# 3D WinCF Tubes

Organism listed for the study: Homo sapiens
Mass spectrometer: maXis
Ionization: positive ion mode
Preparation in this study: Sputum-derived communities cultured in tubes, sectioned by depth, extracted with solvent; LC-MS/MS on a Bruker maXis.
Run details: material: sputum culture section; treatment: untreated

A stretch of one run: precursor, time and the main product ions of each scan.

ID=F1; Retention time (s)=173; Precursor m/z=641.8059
|Product m/z|Height|
|---|---|
|556.7516|100|
|557.2553|43|
|471.7165|42|
|557.7612|39|
|472.2296|25|
|143.1151|23|
|86.0606|16|
|641.7968|16|
|171.1084|13|
|268.1306|13|
|171.0747|12|
|145.0491|12|
|143.0794|10|
|204.0832|10|
|284.1612|9|
|341.1807|9|
|632.8146|9|
|342.1849|9|

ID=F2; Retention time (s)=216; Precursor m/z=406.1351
|Product m/z|Height|
|---|---|
|120.0425|100|
|157.0374|23|
|112.1096|17|
|132.0771|17|
|123.1189|16|
|127.0406|16|
|115.0864|16|
|170.0668|16|
|294.9305|16|
|147.1200|15|
|200.0394|15|
|243.1909|15|
|253.1899|15|
|92.0444|14|
|236.1131|14|
|235.0848|13|
|287.1113|13|
|121.0433|13|

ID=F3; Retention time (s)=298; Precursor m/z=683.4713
|Product m/z|Height|
|---|---|
|353.2286|100|
|354.2319|19|
|355.2370|12|
|351.2206|11|
|375.2097|8|
|58.9507|6|
|325.1065|6|
|459.0853|6|
|191.0914|6|
|291.8729|6|
|226.0928|5|
|292.8620|5|
|215.1395|5|
|608.2884|5|
|353.2910|5|
|389.9609|5|
|327.0161|5|
|501.1470|5|

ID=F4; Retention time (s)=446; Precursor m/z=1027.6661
|Product m/z|Height|
|---|---|
|546.3510|100|
|547.3564|38|
|524.3762|25|
|115.0737|19|
|487.2791|19|
|104.1029|17|
|545.8602|16|
|496.2022|15|
|625.1320|14|
|221.1348|14|
|734.2985|14|
|47.0552|12|
|825.6398|12|
|184.0702|12|
|1001.6054|12|
|718.5683|11|
|911.9797|11|
|548.3495|11|

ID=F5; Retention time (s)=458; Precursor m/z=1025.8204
|Product m/z|Height|
|---|---|
|725.5576|100|
|726.5562|42|
|346.2398|19|
|727.4318|16|
|724.4758|12|
|103.1227|12|
|542.4997|12|
|666.4985|12|
|726.4644|12|
|152.1393|11|
|685.4228|11|
|883.4596|11|
|533.3847|11|
|726.5098|11|
|727.5720|11|
|360.3780|11|
|832.1436|11|
|293.1999|10|

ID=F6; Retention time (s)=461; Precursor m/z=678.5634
|Product m/z|Height|
|---|---|
|378.2961|100|
|184.0713|35|
|379.2933|20|
|345.2358|18|
|538.4789|17|
|345.2603|15|
|283.1834|12|
|427.2858|11|
|329.0541|11|
|312.2505|10|
|375.2407|10|
|552.3208|10|
|607.4908|10|
|536.5003|10|
|538.5208|10|
|321.2362|10|
|110.1023|9|
|282.2843|9|

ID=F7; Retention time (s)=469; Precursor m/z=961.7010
|Product m/z|Height|
|---|---|
|663.4543|100|
|343.2231|64|
|664.4614|42|
|367.2166|27|
|361.1917|16|
|321.2385|16|
|594.7314|16|
|184.0774|14|
|662.4760|14|
|522.4525|14|
|344.2257|14|
|663.2362|13|
|661.4150|13|
|359.2009|13|
|342.2671|12|
|602.6060|12|
|771.4852|12|
|943.5743|12|

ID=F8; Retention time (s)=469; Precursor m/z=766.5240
|Product m/z|Height|
|---|---|
|467.3687|100|
|184.0717|55|
|507.4083|31|
|590.4713|29|
|455.2916|27|
|343.2193|25|
|607.4951|25|
|313.2737|22|
|628.5334|22|
|627.5291|21|
|575.4962|19|
|608.3826|16|
|589.4839|16|
|508.4149|16|
|201.1237|16|
|155.0264|15|
|626.5203|15|
|95.0836|15|

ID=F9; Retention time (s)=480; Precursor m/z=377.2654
|Product m/z|Height|
|---|---|
|182.0815|100|
|195.0844|31|
|107.0596|24|
|137.1117|24|
|123.0971|23|
|210.1021|20|
|133.0822|20|
|209.1064|20|
|183.0900|18|
|197.1015|18|
|184.0718|18|
|347.4203|17|
|130.9671|16|
|185.1292|16|
|155.0659|15|
|181.0702|15|
|141.0384|15|
|200.1073|15|

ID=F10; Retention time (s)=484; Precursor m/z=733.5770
|Product m/z|Height|
|---|---|
|184.0712|100|
|377.2637|21|
|270.3268|12|
|600.9229|12|
|221.2176|12|
|413.2071|11|
|666.4697|10|
|379.1557|10|
|444.0355|10|
|189.0361|10|
|195.0026|10|
|378.2725|10|
|376.2697|9|
|481.8630|9|
|136.0383|9|
|237.2173|9|
|308.9296|9|
|466.7629|9|

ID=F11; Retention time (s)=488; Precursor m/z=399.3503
|Product m/z|Height|
|---|---|
|298.2692|100|
|194.0601|80|
|130.0928|77|
|359.0919|75|
|184.0710|74|
|313.2953|68|
|193.9493|66|
|383.1458|65|
|265.2720|64|
|189.0091|63|
|256.2171|61|
|205.1925|60|
|190.1778|58|
|196.9312|58|
|383.3131|58|
|196.2038|57|
|250.2511|55|
|310.3116|55|

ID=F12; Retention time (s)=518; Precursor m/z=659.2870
|Product m/z|Height|
|---|---|
|659.2889|100|
|495.2706|12|
|551.3344|12|
|582.2637|11|
|521.4615|11|
|602.4547|10|
|639.3228|10|
|109.1222|8|
|299.2002|8|
|404.7414|8|
|140.1404|8|
|380.2927|8|
|553.2564|8|
|87.0422|8|
|518.4725|8|
|599.3993|8|
|218.0831|8|
|188.0755|8|

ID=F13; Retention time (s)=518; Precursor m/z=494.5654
|Product m/z|Height|
|---|---|
|494.5675|100|
|489.3411|13|
|253.0481|10|
|298.3069|10|
|307.1134|9|
|237.9070|9|
|389.3496|9|
|435.2249|9|
|179.0882|9|
|139.0373|9|
|287.1416|8|
|475.2407|8|
|172.7892|8|
|419.3358|8|
|364.3356|8|
|140.0698|8|
|363.1679|8|
|270.3107|8|

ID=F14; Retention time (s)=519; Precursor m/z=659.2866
|Product m/z|Height|
|---|---|
|659.2859|100|
|639.3044|17|
|581.2538|16|
|495.2602|14|
|184.0751|11|
|319.0813|11|
|346.1393|9|
|233.9953|8|
|521.4539|8|
|361.2835|8|
|582.2401|8|
|280.2675|8|
|95.0835|8|
|339.0272|8|
|434.9301|8|
|582.3532|8|
|529.4380|8|
|600.6162|7|

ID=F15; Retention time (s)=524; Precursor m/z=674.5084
|Product m/z|Height|
|---|---|
|535.4726|100|
|311.2574|57|
|184.0707|43|
|364.2601|26|
|537.4788|26|
|186.0769|18|
|576.5035|17|
|109.0964|15|
|275.1956|15|
|325.2700|15|
|101.0697|14|
|339.2831|14|
|336.2282|14|
|575.3643|14|
|536.4623|13|
|225.2182|13|
|401.3528|13|
|362.2439|13|

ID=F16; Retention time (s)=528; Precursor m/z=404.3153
|Product m/z|Height|
|---|---|
|120.0784|100|
|264.2656|94|
|184.0716|70|
|166.0837|60|
|293.1075|33|
|264.3079|33|
|136.1196|32|
|191.0862|32|
|151.0816|31|
|91.0526|31|
|105.0655|30|
|149.1332|30|
|321.2476|29|
|108.0512|29|
|159.1121|29|
|182.0819|27|
|129.0834|27|
|131.0445|26|

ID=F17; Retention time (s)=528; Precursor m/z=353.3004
|Product m/z|Height|
|---|---|
|184.0727|100|
|264.2683|19|
|124.9959|18|
|183.1519|15|
|93.0648|15|
|184.1136|15|
|225.1079|13|
|224.1188|13|
|185.0753|12|
|85.0451|12|
|97.0417|11|
|230.1495|11|
|265.2801|11|
|266.2755|11|
|221.2207|10|
|264.0752|10|
|241.1959|10|
|280.2510|10|

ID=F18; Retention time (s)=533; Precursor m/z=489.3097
|Product m/z|Height|
|---|---|
|489.3107|100|
|201.0811|11|
|173.1105|11|
|91.0525|10|
|267.2587|10|
|125.0899|9|
|201.0389|9|
|243.0856|9|
|239.0824|8|
|224.0620|8|
|140.0672|8|
|166.0797|8|
|206.1900|8|
|472.3193|7|
|184.9829|7|
|421.3770|7|
|243.2437|7|
|176.0551|7|

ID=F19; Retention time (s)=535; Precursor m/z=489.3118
|Product m/z|Height|
|---|---|
|489.3120|100|
|288.1493|4|
|171.0374|4|
|341.2192|4|
|195.1357|4|
|208.1327|4|
|430.4063|3|
|203.0790|3|
|345.1079|3|
|331.2213|3|
|423.3257|3|
|121.0652|3|
|231.1515|3|
|313.1294|3|
|342.2997|3|
|184.0756|3|
|487.2328|3|
|176.1182|3|

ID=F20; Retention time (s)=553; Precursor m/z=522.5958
|Product m/z|Height|
|---|---|
|522.5936|100|
|184.0705|11|
|520.5779|10|
|140.0640|9|
|461.2733|9|
|155.0089|8|
|284.3019|8|
|219.0674|8|
|135.1124|7|
|273.1284|7|
|450.1300|7|
|483.3128|7|
|253.1964|7|
|97.0963|6|
|382.3052|6|
|467.0292|6|
|376.3854|6|
|393.1908|6|

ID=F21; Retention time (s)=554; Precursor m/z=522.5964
|Product m/z|Height|
|---|---|
|522.5980|100|
|83.0604|10|
|107.0843|10|
|144.0836|9|
|177.1065|9|
|167.0831|8|
|168.0378|8|
|184.0704|8|
|224.2320|8|
|136.0665|8|
|140.0674|8|
|325.1932|7|
|457.4692|7|
|502.3236|7|
|226.1501|7|
|498.3618|7|
|89.0568|7|
|112.0720|7|

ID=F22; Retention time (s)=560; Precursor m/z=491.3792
|Product m/z|Height|
|---|---|
|449.3379|100|
|85.0983|63|
|336.2537|46|
|242.2850|42|
|121.0741|36|
|233.9711|31|
|489.4861|30|
|198.0877|29|
|270.3074|29|
|184.0766|29|
|140.0627|27|
|137.1303|26|
|323.1709|26|
|309.2933|25|
|405.2933|24|
|121.1004|24|
|160.0261|24|
|491.3770|23|

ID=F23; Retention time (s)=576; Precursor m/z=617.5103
|Product m/z|Height|
|---|---|
|617.5120|100|
|615.5782|21|
|337.2304|20|
|115.0861|19|
|330.2491|17|
|551.3875|17|
|615.4479|17|
|150.1302|17|
|138.0514|16|
|335.2196|16|
|615.4995|16|
|291.2250|16|
|558.3901|16|
|311.1769|15|
|467.3604|15|
|216.1966|15|
|475.3878|15|
|581.4265|15|

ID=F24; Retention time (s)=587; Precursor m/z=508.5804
|Product m/z|Height|
|---|---|
|508.5772|100|
|256.2628|18|
|506.5650|9|
|284.2914|9|
|134.0746|8|
|504.0575|8|
|361.1851|8|
|381.3224|8|
|118.0827|7|
|220.1220|7|
|256.2895|7|
|284.2047|7|
|145.0491|7|
|203.2293|7|
|79.0498|7|
|287.1783|7|
|394.1926|7|
|505.5090|6|

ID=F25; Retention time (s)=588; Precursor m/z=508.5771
|Product m/z|Height|
|---|---|
|508.5800|100|
|256.2636|12|
|97.0631|8|
|132.1046|8|
|492.5184|7|
|88.0390|7|
|149.0335|7|
|172.2093|7|
|506.3404|7|
|184.1106|7|
|464.5106|7|
|496.4279|7|
|241.2666|6|
|282.3110|6|
|176.0654|6|
|334.2708|6|
|177.1088|6|
|239.1408|6|

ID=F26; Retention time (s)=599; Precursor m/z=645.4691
|Product m/z|Height|
|---|---|
|645.4699|100|
|264.2632|36|
|89.0566|19|
|364.2629|19|
|393.1118|17|
|366.3108|17|
|285.2445|16|
|465.3851|16|
|137.0603|15|
|505.4153|15|
|133.0797|15|
|120.0437|14|
|279.2598|14|
|200.1660|14|
|630.6559|14|
|126.0545|13|
|151.1450|13|
|280.1442|13|

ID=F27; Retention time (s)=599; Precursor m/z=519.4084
|Product m/z|Height|
|---|---|
|477.3641|100|
|519.4125|77|
|270.3173|52|
|517.3427|38|
|99.0828|35|
|285.3145|34|
|182.1144|32|
|344.0520|31|
|384.3399|31|
|464.3000|31|
|478.3698|31|
|266.8729|29|
|121.0628|28|
|501.4297|27|
|465.3929|26|
|173.0187|25|
|501.8676|25|
|265.2613|25|

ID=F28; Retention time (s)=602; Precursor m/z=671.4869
|Product m/z|Height|
|---|---|
|671.4847|100|
|311.2592|23|
|389.2325|21|
|339.2836|15|
|575.4965|13|
|333.2010|12|
|130.1587|11|
|280.2548|11|
|111.0810|9|
|133.0962|9|
|391.2469|9|
|464.3107|9|
|233.0662|9|
|141.1212|9|
|367.1912|9|
|312.2658|8|
|311.2940|8|
|463.8011|8|

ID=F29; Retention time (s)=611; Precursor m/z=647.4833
|Product m/z|Height|
|---|---|
|647.4846|100|
|264.2671|68|
|645.4702|66|
|95.0828|30|
|184.0754|19|
|192.0625|17|
|354.2518|17|
|79.0515|17|
|392.7332|17|
|377.3188|16|
|168.0760|16|
|282.2701|16|
|365.2687|16|
|173.9824|15|
|265.2733|15|
|644.5103|15|
|644.5569|15|
|146.9826|15|

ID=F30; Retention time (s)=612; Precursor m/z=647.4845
|Product m/z|Height|
|---|---|
|647.4821|100|
|264.2675|60|
|645.4696|29|
|507.4487|18|
|645.5446|17|
|629.6133|15|
|254.2699|14|
|159.1144|13|
|243.1663|13|
|313.2773|12|
|124.0870|12|
|125.0566|12|
|153.1090|12|
|138.0466|12|
|362.2324|12|
|219.2087|12|
|454.3362|12|
|155.1376|11|

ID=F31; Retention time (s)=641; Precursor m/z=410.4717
|Product m/z|Height|
|---|---|
|410.4722|100|
|242.2847|29|
|186.2151|14|
|176.0706|13|
|322.1064|13|
|132.1137|13|
|120.0045|12|
|252.1788|12|
|265.1808|12|
|170.0924|12|
|172.0684|11|
|349.1671|11|
|184.0727|11|
|380.2129|11|
|350.1558|11|
|270.1404|10|
|329.1478|10|
|162.0490|10|

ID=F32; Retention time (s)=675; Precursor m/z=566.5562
|Product m/z|Height|
|---|---|
|264.2677|100|
|310.3132|82|
|282.2784|66|
|265.2787|28|
|299.3089|21|
|322.3609|18|
|252.2688|17|
|82.0617|17|
|292.3030|17|
|267.1568|16|
|176.0686|16|
|496.5581|15|
|140.0700|15|
|444.3510|15|
|236.2328|14|
|147.0121|14|
|283.3316|14|
|128.1053|14|

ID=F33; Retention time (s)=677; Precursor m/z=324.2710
|Product m/z|Height|
|---|---|
|324.2715|100|
|177.0776|10|
|112.0185|10|
|197.0737|10|
|98.0471|9|
|99.0126|9|
|182.0964|9|
|212.9967|9|
|312.1356|9|
|225.1560|9|
|90.9731|9|
|142.0864|9|
|186.2211|9|
|227.1380|9|
|199.0797|9|
|116.0549|8|
|253.1655|8|
|322.3108|8|

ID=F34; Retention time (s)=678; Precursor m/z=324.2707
|Product m/z|Height|
|---|---|
|324.2717|100|
|112.0189|14|
|99.0138|14|
|100.0220|8|
|126.0370|8|
|101.0299|8|
|239.1722|7|
|114.0209|7|
|150.1012|7|
|285.1647|6|
|263.1397|6|
|139.0976|6|
|168.0818|6|
|284.1217|5|
|258.1716|5|
|189.1104|5|
|238.1281|5|
|269.2206|5|

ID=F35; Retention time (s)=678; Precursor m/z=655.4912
|Product m/z|Height|
|---|---|
|655.4899|100|
|589.5413|20|
|588.5377|17|
|263.2397|12|
|219.1710|12|
|303.2337|11|
|613.5280|11|
|234.0201|10|
|319.2263|10|
|115.0890|10|
|282.2851|10|
|177.1173|10|
|289.2005|10|
|109.0974|9|
|297.2507|9|
|548.5355|9|
|644.3951|9|
|211.2046|9|

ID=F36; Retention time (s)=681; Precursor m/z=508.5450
|Product m/z|Height|
|---|---|
|508.5490|100|
|256.2631|18|
|257.2644|10|
|284.2921|10|
|469.3683|6|
|258.2797|6|
|270.3131|5|
|264.2651|5|
|298.3106|5|
|364.3967|5|
|285.2914|4|
|265.2786|4|
|83.0460|4|
|102.0897|4|
|475.4969|4|
|247.0446|4|
|279.1509|4|
|356.2988|4|

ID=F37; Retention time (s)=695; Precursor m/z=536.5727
|Product m/z|Height|
|---|---|
|536.5732|100|
|299.0621|47|
|281.0486|44|
|282.2747|38|
|239.0929|28|
|149.0439|27|
|299.3078|24|
|284.2943|24|
|415.0363|23|
|90.9747|21|
|167.0528|20|
|341.0135|19|
|492.5511|17|
|534.6026|17|
|300.0612|16|
|147.0649|12|
|311.2923|12|
|359.0229|11|

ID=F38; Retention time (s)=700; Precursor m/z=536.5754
|Product m/z|Height|
|---|---|
|536.5739|100|
|282.2815|31|
|284.2860|18|
|299.3054|13|
|282.3109|13|
|299.0583|11|
|268.2979|11|
|492.5528|10|
|147.0166|9|
|205.1069|9|
|464.5198|9|
|151.1036|8|
|262.2524|8|
|200.2085|8|
|208.1702|8|
|281.0512|8|
|282.0525|8|
|162.0471|8|

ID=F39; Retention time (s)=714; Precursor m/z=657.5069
|Product m/z|Height|
|---|---|
|657.5068|100|
|601.5115|16|
|321.2351|15|
|340.2826|11|
|122.1044|10|
|471.2495|10|
|337.2709|10|
|155.1378|10|
|103.0378|10|
|206.8875|9|
|399.2414|9|
|194.1515|9|
|161.1270|9|
|150.1352|9|
|289.2475|9|
|341.2897|9|
|655.0096|9|
|247.2382|8|

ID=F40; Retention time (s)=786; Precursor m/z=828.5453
|Product m/z|Height|
|---|---|
|166.0968|100|
|165.1115|59|
|124.0844|24|
|760.4861|20|
|167.0988|13|
|162.1009|12|
|163.0971|12|
|164.1168|10|
|630.6285|8|
|168.1143|8|
|184.0726|7|
|645.4808|7|
|93.0550|6|
|761.4764|6|
|519.9794|6|
|264.2656|6|
|773.5155|6|
|226.9483|5|

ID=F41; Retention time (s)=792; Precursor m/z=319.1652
|Product m/z|Height|
|---|---|
|319.1679|100|
|213.1122|60|
|237.1104|45|
|236.1093|30|
|278.1362|24|
|262.1065|23|
|214.1163|20|
|189.1186|18|
|263.1254|17|
|212.1041|15|
|152.0806|12|
|252.1259|12|
|143.0619|11|
|238.1151|11|
|162.0697|11|
|251.1137|11|
|211.1179|11|
|208.0845|10|
